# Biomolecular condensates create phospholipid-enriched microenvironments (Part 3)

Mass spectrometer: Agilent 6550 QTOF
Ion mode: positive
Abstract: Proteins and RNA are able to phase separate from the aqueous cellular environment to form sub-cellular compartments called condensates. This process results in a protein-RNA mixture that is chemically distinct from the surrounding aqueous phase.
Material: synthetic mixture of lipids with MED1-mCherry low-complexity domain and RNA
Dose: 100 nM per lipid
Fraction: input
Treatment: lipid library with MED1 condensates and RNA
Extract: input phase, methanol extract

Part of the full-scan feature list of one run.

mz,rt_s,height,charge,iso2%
347.297,1537,3.9e3,-,-
327.297,1537,3.2e3,-,-
184.144,1538,3.4e4,-,-
198.159,1538,2.7e4,-,-
461.357,1538,2.1e4,1,-
143.115,1538,1.3e4,-,-
149.128,1538,1.2e4,-,-
129.101,1538,1.1e4,-,-
349.306,1538,7.3e3,-,-
226.188,1538,5.4e3,-,-
88.075,1538,4.4e3,-,-
401.261,1538,3.4e3,-,-
359.083,1539,4.5e4,1,-
363.155,1539,3.9e4,1,-
349.139,1539,3.4e4,1,-
331.130,1539,3.3e4,1,-
192.137,1539,3.3e4,-,-
130.158,1539,3.0e4,-,-
124.111,1539,2.4e4,-,-
369.009,1539,2.0e4,-,-
206.140,1539,1.9e4,-,-
122.095,1539,1.7e4,-,-
263.104,1539,1.7e4,-,-
383.025,1539,1.6e4,-,-
38.961,1539,1.2e4,-,-
121.050,1539,1.1e4,-,-
675.116,1539,9.4e3,-,-
225.053,1539,8.2e3,-,-
97.074,1539,7.8e3,-,-
242.283,1539,7.4e3,-,-
383.964,1539,6.7e3,-,-
119.118,1539,5.5e3,-,-
168.142,1539,5.3e3,-,-
166.093,1539,5.3e3,-,-
341.241,1539,5.1e3,-,-
425.299,1539,4.4e3,-,-
390.991,1539,3.6e3,-,-
330.226,1540,4.5e4,-,-
350.267,1540,1.8e4,-,-
366.262,1540,1.6e4,-,-
